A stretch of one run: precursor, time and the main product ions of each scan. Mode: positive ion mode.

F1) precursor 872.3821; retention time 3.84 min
229.150: 63
261.160: 46
279.133: 74
399.678: 50
458.228: 96
473.661: 47
487.226: 44
559.303: 54
590.653: 47
666.353: 52
693.350: 42
714.962: 43
777.328: 46
843.650: 53
843.877: 44
849.429: 44
853.065: 46
853.415: 44
861.418: 42
863.141: 42
864.841: 43
868.124: 48
869.090: 79
869.398: 46
869.625: 147
869.867: 371
870.129: 392
870.380: 301
870.617: 299
870.872: 153
872.381: 1000

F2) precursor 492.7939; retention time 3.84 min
86.101: 122
102.058: 405
115.051: 175
120.081: 228
129.100: 134
187.070: 189
201.088: 333
201.126: 142
203.137: 231
215.100: 148
216.101: 173
229.119: 131
231.173: 166
235.105: 145
244.092: 1000
256.133: 121
263.138: 424
279.172: 180
284.125: 375
294.175: 126
310.185: 156
315.128: 596
321.172: 114
363.721: 283
384.195: 104
400.218: 206
420.250: 132
420.765: 112
428.216: 104
458.310: 167
468.363: 316
483.791: 186
492.792: 136

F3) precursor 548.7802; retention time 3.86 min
125.073: 62
136.078: 377
137.080: 41
159.092: 38
235.144: 512
236.147: 72
256.143: 147
257.149: 26
263.138: 124
284.138: 109
335.175: 23
344.180: 61
344.682: 21
369.191: 21
404.223: 21
408.711: 65
409.208: 43
417.715: 1000
418.215: 446
418.718: 133
419.220: 30
450.243: 54
499.244: 69
499.747: 36

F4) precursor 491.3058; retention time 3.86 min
86.100: 132
102.059: 277
115.053: 210
155.083: 93
159.081: 93
187.072: 222
201.086: 239
203.138: 217
216.098: 137
227.173: 65
231.169: 155
244.092: 1000
245.096: 61
256.127: 85
258.107: 73
269.123: 62
284.123: 242
285.128: 61
287.131: 138
310.186: 161
312.158: 81
315.131: 427
327.215: 62
363.717: 82
377.712: 81
383.190: 113
383.278: 86
398.248: 95
400.217: 192
420.258: 152
428.210: 96
434.254: 65
440.297: 64
468.365: 120
483.787: 61
486.257: 76

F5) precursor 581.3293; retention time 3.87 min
84.085: 88
86.101: 89
120.082: 135
129.104: 158
132.104: 60
186.127: 140
187.141: 61
199.180: 111
203.135: 84
205.097: 61
215.138: 103
226.117: 168
228.171: 60
229.154: 63
230.119: 63
231.163: 72
233.152: 224
243.136: 62
247.111: 152
299.202: 83
350.147: 118
398.273: 124
435.212: 73
436.301: 80
437.309: 71
493.321: 63
499.312: 62
515.216: 104
517.334: 154
543.635: 84
547.779: 127
548.271: 95
556.790: 125
575.658: 95
578.308: 63
581.329: 1000

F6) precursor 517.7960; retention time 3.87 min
120.084: 1000
121.086: 118
155.122: 95
159.095: 127
173.130: 220
177.100: 106
201.087: 438
201.125: 218
202.127: 122
205.094: 86
215.138: 143
227.143: 112
229.157: 105
233.158: 134
235.114: 91
241.080: 109
243.133: 87
245.187: 97
263.136: 126
272.159: 134
277.116: 89
279.169: 360
280.174: 102
285.191: 92
293.103: 109
295.165: 87
300.187: 91
360.144: 84
388.151: 116
388.182: 91
448.229: 121
460.215: 90
473.235: 101
474.270: 100
499.336: 95
515.268: 117

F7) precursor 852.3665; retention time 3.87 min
118.090: 45
215.137: 49
229.153: 65
263.139: 41
327.130: 46
407.179: 42
454.233: 53
471.283: 45
492.809: 41
566.635: 45
591.309: 67
676.189: 47
677.335: 43
677.376: 41
779.464: 43
799.923: 50
807.998: 49
817.982: 64
839.908: 44
841.633: 64
843.622: 53
843.863: 58
844.143: 66
844.868: 45
848.727: 41
848.870: 72
849.424: 63
850.393: 55
850.482: 72
852.367: 1000

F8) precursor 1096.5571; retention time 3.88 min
86.099: 46
173.103: 48
244.123: 85
302.214: 42
387.152: 46
431.228: 48
520.233: 52
527.285: 46
533.179: 45
540.261: 55
622.314: 45
828.250: 43
833.949: 64
843.119: 45
843.641: 44
848.992: 48
852.236: 52
853.411: 56
861.400: 42
901.408: 53
914.068: 49
934.839: 56
935.406: 62
941.881: 43
944.444: 56
1004.174: 53
1020.024: 60
1031.039: 49
1032.505: 47
1036.330: 42
1037.839: 46
1065.514: 43
1073.467: 45
1093.591: 54
1094.566: 58
1096.550: 1000

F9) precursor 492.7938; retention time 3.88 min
86.100: 171
102.058: 389
115.053: 453
118.088: 109
120.082: 98
130.050: 95
141.068: 95
155.083: 120
157.137: 93
187.072: 186
197.102: 109
201.087: 296
203.138: 205
214.128: 85
216.100: 143
231.168: 157
244.093: 1000
245.096: 96
269.125: 115
284.123: 227
287.134: 131
310.184: 224
312.156: 130
315.130: 391
327.212: 151
363.710: 84
377.712: 85
383.193: 107
383.269: 86
398.251: 107
412.299: 87
420.256: 117
423.269: 107
428.215: 85
458.305: 149
468.364: 242

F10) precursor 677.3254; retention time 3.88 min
132.102: 153
136.079: 151
159.079: 330
203.138: 593
204.145: 160
263.141: 199
290.170: 684
403.262: 177
440.687: 389
476.200: 1000
476.702: 534
477.196: 183
532.744: 453
533.240: 165
533.745: 155
558.741: 208
567.252: 887
567.753: 507
568.254: 330
576.262: 502
576.765: 242
602.770: 723
603.274: 485
603.783: 198
668.318: 229
668.821: 196
669.267: 600
669.496: 186
670.273: 244
674.712: 146
674.898: 323
675.103: 291
675.295: 271
675.338: 163
675.507: 170
677.322: 690

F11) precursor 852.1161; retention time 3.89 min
229.153: 49
524.131: 39
556.317: 44
565.315: 40
601.016: 39
609.357: 52
623.419: 56
639.330: 44
677.846: 50
702.874: 52
725.349: 46
725.549: 43
744.350: 39
807.991: 104
812.115: 36
839.767: 38
842.410: 38
843.627: 42
844.127: 37
844.640: 42
845.394: 59
847.592: 38
847.870: 62
848.381: 50
848.890: 58
849.031: 45
849.870: 73
849.936: 42
850.046: 49
850.388: 44
850.436: 63
852.113: 1000

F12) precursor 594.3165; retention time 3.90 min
84.085: 84
86.099: 84
101.074: 73
106.051: 77
116.074: 81
120.084: 164
129.103: 231
136.079: 160
159.092: 122
173.129: 89
183.148: 103
187.145: 653
188.111: 87
215.140: 328
224.099: 92
227.113: 75
228.136: 106
233.149: 109
237.124: 138
238.129: 94
260.080: 104
261.152: 94
295.142: 74
308.196: 78
428.246: 184
470.259: 75
487.911: 73
547.291: 76
551.952: 73
558.294: 135
559.958: 84
590.994: 116
591.654: 188
591.828: 86
594.317: 1000

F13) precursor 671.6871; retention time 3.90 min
121.087: 47
130.069: 64
136.076: 39
159.094: 72
166.086: 74
207.115: 50
215.139: 75
227.104: 48
229.120: 65
229.158: 61
251.115: 45
261.115: 39
263.138: 1000
264.140: 129
286.174: 128
313.154: 45
323.171: 141
340.180: 62
383.211: 42
430.239: 40
442.261: 44
457.264: 311
458.261: 72
477.264: 65
540.246: 45
544.296: 62
547.304: 46
568.273: 48
585.297: 118
586.295: 44
666.095: 71
668.269: 43
669.340: 53
669.411: 69
669.992: 49
671.679: 59

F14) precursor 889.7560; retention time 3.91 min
227.096: 72
244.128: 1000
245.136: 117
372.189: 106
389.180: 125
390.192: 60
429.207: 59
486.238: 107
501.279: 70
534.253: 66
547.228: 77
614.286: 181
615.287: 148
616.333: 59
632.310: 155
633.309: 77
718.835: 97
728.350: 60
793.400: 93
793.912: 61
810.909: 57
823.877: 155
857.407: 211
858.416: 215
874.111: 64
875.123: 61
886.402: 67
886.505: 62
887.251: 60
887.374: 90
887.497: 168
887.953: 143
888.137: 71
889.751: 59

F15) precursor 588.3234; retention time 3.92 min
86.100: 207
120.084: 661
136.078: 95
166.085: 94
173.090: 81
187.139: 119
199.181: 264
200.181: 95
214.116: 181
215.138: 266
227.173: 198
231.092: 104
233.166: 1000
243.139: 129
261.157: 731
262.158: 115
312.179: 83
316.159: 84
325.152: 108
344.138: 197
344.178: 145
345.161: 96
390.203: 294
456.260: 116
457.255: 99
460.247: 243
461.240: 97
494.253: 121
515.781: 182
529.782: 106
573.334: 323
574.330: 98
575.325: 83
584.788: 94
585.966: 86
588.317: 274

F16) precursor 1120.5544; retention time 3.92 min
223.107: 41
286.171: 31
415.362: 24
493.233: 37
497.235: 41
610.312: 25
628.330: 404
629.337: 76
635.802: 24
639.844: 31
741.409: 62
755.331: 27
762.345: 77
777.354: 29
779.867: 25
845.354: 25
860.908: 26
866.342: 29
870.455: 47
872.370: 51
890.396: 106
891.390: 42
892.376: 31
917.679: 26
950.631: 34
953.497: 39
983.537: 26
989.464: 123
990.453: 38
991.500: 26
1007.017: 24
1023.420: 27
1102.532: 25
1103.523: 36
1116.957: 30
1120.550: 1000

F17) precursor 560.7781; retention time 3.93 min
86.100: 159
120.082: 173
129.105: 77
130.065: 83
136.079: 120
159.093: 220
166.086: 136
173.129: 79
186.089: 90
187.144: 119
213.089: 122
214.090: 85
215.140: 91
223.107: 1000
229.118: 87
231.169: 274
237.124: 162
251.103: 536
252.104: 158
263.140: 85
287.136: 290
299.169: 349
316.148: 95
370.286: 80
372.207: 95
380.143: 738
381.143: 209
398.167: 572
398.269: 99
399.165: 115
469.230: 101
485.193: 95
493.225: 281
497.230: 241
498.238: 129
511.253: 149

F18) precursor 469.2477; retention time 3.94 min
110.075: 462
118.089: 697
120.082: 813
129.104: 592
130.067: 172
136.077: 181
155.094: 168
188.075: 196
193.134: 157
197.101: 158
201.124: 158
217.098: 404
225.100: 322
229.153: 186
234.122: 1000
235.119: 198
245.188: 163
262.120: 251
283.138: 151
302.156: 183
308.104: 170
355.210: 160
360.074: 183
373.184: 271
390.206: 191
398.226: 269
399.234: 326
420.887: 242
421.235: 383
429.250: 441
429.750: 392
447.109: 170
455.248: 844
455.747: 170
457.723: 170
460.295: 194

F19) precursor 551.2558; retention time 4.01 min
86.101: 182
102.056: 158
110.076: 355
120.084: 478
126.055: 127
130.109: 127
136.079: 356
166.086: 224
183.152: 181
187.144: 252
211.142: 321
215.138: 169
225.100: 125
226.120: 166
229.154: 280
230.153: 170
237.133: 184
288.146: 136
296.164: 131
297.160: 205
298.127: 142
326.209: 400
327.208: 158
342.238: 199
379.669: 135
392.697: 126
403.205: 128
417.188: 138
417.706: 149
438.234: 197
439.291: 1000
440.296: 301
453.217: 130
457.225: 232
460.213: 183
547.071: 144

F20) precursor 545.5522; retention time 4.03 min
120.084: 330
129.104: 508
141.105: 184
159.093: 1000
166.089: 404
171.112: 165
173.094: 206
185.129: 259
186.124: 191
201.126: 491
215.138: 242
220.109: 240
225.131: 162
227.085: 192
235.099: 181
237.134: 779
238.130: 196
242.190: 161
287.141: 165
300.161: 235
300.187: 228
343.196: 214
350.218: 417
351.222: 286
372.206: 280
385.147: 253
448.225: 170
451.266: 248
453.275: 202
471.269: 343
483.762: 168
493.258: 187
498.304: 161
516.310: 417
538.305: 214
542.273: 281

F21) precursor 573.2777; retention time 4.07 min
86.099: 406
120.085: 420
127.087: 223
132.103: 714
159.078: 371
172.072: 282
185.166: 433
187.105: 196
199.181: 196
201.121: 354
203.141: 696
215.100: 227
215.137: 204
226.118: 199
227.176: 635
237.124: 300
243.133: 228
245.129: 230
263.139: 267
273.132: 246
283.139: 458
290.167: 276
300.159: 200
330.129: 1000
335.134: 201
340.257: 396
341.260: 196
344.194: 241
385.171: 329
396.220: 193
414.210: 203
433.172: 252
448.220: 260
461.165: 231
463.210: 260
483.254: 312

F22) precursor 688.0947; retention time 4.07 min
86.101: 109
159.094: 63
166.087: 63
172.072: 174
173.105: 63
185.128: 66
185.168: 111
201.126: 78
215.132: 63
217.085: 108
233.152: 69
235.115: 76
244.096: 70
263.137: 64
271.137: 98
429.235: 98
442.221: 136
464.228: 68
472.255: 67
483.789: 64
533.243: 71
533.325: 69
571.336: 90
629.820: 91
634.313: 112
638.827: 72
644.384: 67
667.303: 65
673.347: 77
674.340: 75
680.857: 69
683.601: 136
684.080: 92
684.989: 112
685.315: 117
688.091: 1000

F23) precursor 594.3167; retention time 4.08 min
86.100: 450
110.072: 651
129.107: 1000
136.079: 464
156.079: 994
157.084: 224
159.092: 227
185.134: 245
201.117: 190
212.138: 385
214.121: 340
215.138: 397
221.092: 313
226.117: 206
230.149: 546
235.105: 231
243.133: 201
258.109: 195
282.157: 233
285.132: 211
303.138: 458
316.153: 223
339.190: 201
392.728: 198
416.229: 276
429.236: 210
477.852: 188
490.756: 361
504.764: 196
519.265: 340
530.269: 287
550.271: 243
575.806: 344
589.807: 214
592.242: 272
594.323: 835

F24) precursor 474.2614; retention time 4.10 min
84.086: 121
86.100: 172
112.087: 182
119.052: 139
129.103: 233
130.089: 266
136.078: 1000
147.113: 500
166.084: 133
169.136: 146
200.141: 254
215.123: 394
217.133: 236
229.120: 121
229.155: 135
231.162: 127
243.116: 288
251.105: 301
253.165: 941
260.138: 135
270.189: 237
278.154: 748
279.096: 244
279.157: 177
292.198: 178
326.170: 151
329.152: 126
383.165: 127
383.274: 150
385.211: 138
391.234: 458
426.321: 312

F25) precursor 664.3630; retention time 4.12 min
157.100: 52
217.081: 249
218.085: 58
231.170: 169
245.076: 1000
246.081: 118
298.138: 42
314.132: 51
315.129: 52
316.157: 47
343.162: 43
344.145: 198
401.163: 158
458.184: 47
483.785: 60
492.736: 150
493.240: 99
493.740: 42
500.352: 54
535.276: 46
542.326: 134
542.829: 101
549.282: 160
549.782: 103
550.290: 53
557.375: 402
558.381: 146
587.231: 110
591.827: 64
605.819: 160
606.321: 107
606.828: 60
658.266: 62
662.538: 63
662.742: 61
664.364: 445

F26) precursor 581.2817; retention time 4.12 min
102.058: 383
120.084: 191
136.077: 193
143.083: 197
157.133: 295
159.092: 1000
166.086: 263
185.130: 161
185.165: 166
237.124: 163
243.132: 159
247.150: 166
286.150: 170
329.158: 174
348.178: 294
372.207: 225
386.179: 176
439.726: 166
453.227: 510
470.274: 169
554.285: 238
554.792: 174
564.250: 275
568.280: 518
568.781: 327
569.286: 269

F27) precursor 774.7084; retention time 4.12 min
159.091: 41
214.118: 28
297.116: 41
388.154: 52
440.245: 41
448.217: 27
458.192: 33
475.247: 37
503.763: 50
542.328: 33
548.298: 31
557.380: 30
561.333: 28
566.242: 30
568.298: 29
568.778: 47
579.316: 29
582.303: 45
583.269: 28
613.358: 44
640.266: 44
641.263: 35
650.316: 32
664.843: 28
678.324: 38
727.342: 35
746.386: 39
750.687: 29
766.391: 35
770.932: 34
771.356: 44
771.429: 86
771.912: 86
771.969: 33
772.422: 33
774.710: 1000

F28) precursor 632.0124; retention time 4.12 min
121.046: 49
129.106: 102
136.078: 66
159.090: 83
181.104: 46
191.116: 55
201.125: 52
203.946: 60
215.139: 55
228.128: 74
229.152: 113
241.157: 59
244.089: 47
251.153: 53
261.122: 46
263.143: 68
277.155: 64
278.143: 71
278.165: 86
341.215: 94
379.234: 46
427.742: 48
428.211: 52
456.705: 46
556.955: 49
575.304: 49
578.665: 70
589.093: 46
626.007: 52
629.334: 85
632.010: 1000

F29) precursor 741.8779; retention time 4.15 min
86.100: 109
143.118: 54
187.107: 58
187.144: 1000
188.149: 165
215.141: 362
216.139: 41
298.149: 50
302.169: 55
413.244: 50
493.760: 51
500.673: 38
525.268: 43
549.262: 43
614.833: 46
645.339: 45
662.008: 39
682.688: 44
688.508: 41
692.127: 40
709.334: 54
711.700: 39
716.354: 46
716.446: 39
720.037: 44
723.724: 39
728.871: 41
732.073: 37
736.889: 58
737.115: 55
737.369: 57
737.869: 51
738.215: 40
738.932: 47
741.875: 573

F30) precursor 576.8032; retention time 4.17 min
120.083: 431
121.085: 58
159.091: 70
185.133: 63
201.121: 70
202.085: 57
217.132: 122
219.116: 49
219.148: 1000
220.154: 239
229.155: 72
230.075: 85
245.129: 141
247.143: 538
265.150: 68
300.152: 119
334.137: 86
343.158: 66
348.193: 52
361.188: 67
362.205: 463
363.217: 55
376.847: 53
413.240: 106
426.216: 51
453.725: 63
459.189: 61
476.212: 150
503.778: 55
506.216: 62
551.813: 57
564.313: 258
565.324: 127
568.294: 97
568.800: 93
576.799: 123

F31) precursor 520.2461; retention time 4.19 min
86.101: 28
101.074: 29
110.075: 83
120.083: 122
121.087: 29
136.078: 143
137.081: 37
166.059: 56
174.093: 25
176.109: 25
192.104: 56
193.098: 43
207.123: 44
212.113: 30
219.115: 31
235.119: 279
236.121: 51
237.123: 1000
238.125: 164
239.126: 32
257.139: 59
263.103: 68
263.137: 202
265.116: 185
266.123: 25
283.142: 62
285.133: 148
295.159: 25
364.172: 39
382.186: 174
400.161: 81
412.189: 26
497.210: 94
501.253: 28
513.245: 26
520.245: 46

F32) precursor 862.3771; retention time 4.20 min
176.058: 39
263.134: 42
321.658: 42
335.159: 41
378.163: 39
471.284: 56
498.757: 42
618.354: 43
637.391: 42
656.216: 56
660.551: 40
693.817: 53
727.777: 44
761.696: 41
782.653: 59
793.328: 55
796.870: 40
818.957: 45
830.696: 42
841.800: 40
847.884: 40
850.496: 52
858.359: 40
859.429: 83
859.978: 40
860.067: 41
860.259: 46
860.336: 46
860.451: 67
860.630: 1000
860.780: 43
862.371: 344

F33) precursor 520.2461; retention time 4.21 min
86.101: 26
110.074: 83
120.083: 142
129.104: 38
136.078: 124
138.070: 22
166.062: 54
175.084: 25
187.087: 29
187.107: 30
192.101: 31
201.128: 28
207.124: 33
217.129: 21
229.158: 25
235.120: 149
237.122: 1000
238.125: 135
239.121: 42
257.138: 69
263.103: 28
263.137: 239
264.140: 37
265.116: 135
266.119: 56
283.153: 51
285.132: 108
286.134: 33
382.186: 82
400.164: 55
412.185: 25
457.235: 21
469.713: 28
497.209: 58
508.622: 24
513.967: 22

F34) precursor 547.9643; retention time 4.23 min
86.102: 396
112.088: 102
120.083: 1000
121.086: 109
129.103: 272
132.105: 129
143.120: 215
159.093: 148
166.087: 754
167.086: 159
171.115: 461
185.121: 127
185.166: 446
213.157: 403
214.118: 182
229.149: 135
230.148: 174
263.137: 115
270.178: 723
272.177: 145
279.167: 267
300.153: 140
355.267: 314
383.265: 194
425.242: 111
440.738: 123
445.239: 161
476.155: 113
493.656: 105
497.793: 125
519.269: 441
519.765: 258
520.265: 136
524.264: 101
530.329: 104
546.327: 110

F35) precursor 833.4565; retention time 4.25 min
141.104: 120
215.140: 377
216.104: 109
229.153: 255
263.138: 108
345.195: 97
351.195: 99
370.118: 98
430.229: 102
486.259: 215
558.302: 140
584.814: 652
585.821: 97
594.806: 100
614.361: 186
614.839: 172
615.361: 149
616.346: 163
635.844: 126
665.363: 401
665.871: 199
666.366: 141
741.450: 96
762.398: 101
772.761: 118
787.772: 103
792.927: 113
800.435: 252
801.422: 97
802.370: 96
819.061: 95
826.200: 111
827.444: 120
831.372: 124
831.436: 1000
831.935: 667

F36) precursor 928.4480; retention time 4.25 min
136.075: 120
171.112: 157
575.338: 121
624.811: 115
631.463: 148
655.327: 136
669.369: 136
671.392: 185
689.353: 158
727.384: 165
735.698: 151
751.726: 117
766.088: 114
795.435: 115
804.017: 118
844.405: 128
846.741: 117
849.886: 157
862.116: 127
874.425: 129
900.450: 201
912.065: 146
916.932: 124
921.164: 143
921.396: 120
923.685: 137
924.019: 274
924.072: 154
924.994: 131
925.479: 168
925.655: 137
926.376: 120
926.455: 384
926.528: 117
926.830: 135
928.448: 1000

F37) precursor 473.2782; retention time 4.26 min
85.016: 60
86.099: 133
91.057: 97
96.086: 58
102.041: 192
112.114: 49
117.090: 49
118.088: 62
120.084: 47
135.066: 41
144.084: 102
146.096: 52
156.102: 41
167.081: 41
172.079: 73
178.064: 52
197.129: 60
199.178: 49
200.103: 67
215.122: 1000
216.123: 76
217.114: 66
222.123: 53
231.165: 40
257.146: 42
261.110: 46
270.179: 43
276.989: 40
297.148: 42
298.175: 46
341.226: 51
351.151: 78
374.054: 45
392.743: 65
441.900: 44
471.235: 40

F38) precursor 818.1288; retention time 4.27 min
120.081: 1000
187.144: 847
188.150: 592
214.113: 174
215.139: 304
248.139: 206
263.136: 367
276.124: 295
286.105: 189
366.139: 174
477.765: 174
557.383: 280
591.312: 242
628.335: 179
670.591: 217
681.248: 186
685.402: 188
686.415: 237
688.306: 179
762.040: 206
785.864: 263
786.524: 196
796.372: 237
810.883: 208
811.133: 348
813.126: 249
813.627: 222
814.095: 522
815.484: 447
815.930: 300
816.355: 189
816.405: 304
816.480: 249
818.137: 896

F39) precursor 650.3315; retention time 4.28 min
118.091: 767
129.104: 1000
166.084: 846
195.073: 550
201.131: 778
215.145: 746
233.162: 989
235.105: 725
253.125: 640
256.168: 672
279.166: 614
327.201: 550
338.102: 830
413.213: 672
424.277: 820
434.261: 561
475.250: 529
481.109: 645
491.237: 725
494.451: 550
500.905: 540
511.245: 757
532.079: 534
538.201: 630
538.942: 947
544.668: 566
567.799: 942
570.625: 704
577.642: 534
607.300: 534
610.328: 619
632.687: 571
638.361: 561
647.303: 624
648.324: 582
648.804: 592

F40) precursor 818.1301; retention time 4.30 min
120.080: 497
187.156: 799
188.142: 491
214.112: 437
229.154: 391
313.187: 451
341.216: 353
344.147: 420
425.189: 353
510.377: 382
557.370: 460
648.830: 589
657.327: 486
705.358: 905
712.374: 394
720.821: 385
733.138: 336
748.830: 388
753.345: 397
761.917: 776
762.423: 1000
809.741: 328
810.869: 641
813.352: 420
813.863: 405
813.941: 336
814.109: 586
815.389: 454
815.484: 581
815.872: 353
816.097: 465
816.465: 578

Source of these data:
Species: Homo sapiens
Acquired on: maXis
Material: sputum
Method: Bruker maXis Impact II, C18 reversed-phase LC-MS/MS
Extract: ethyl acetate and methanol
Clinical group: cystic fibrosis
Study: Longitudinal CF Sputum Samples
Tags: Cystic Fibrosis
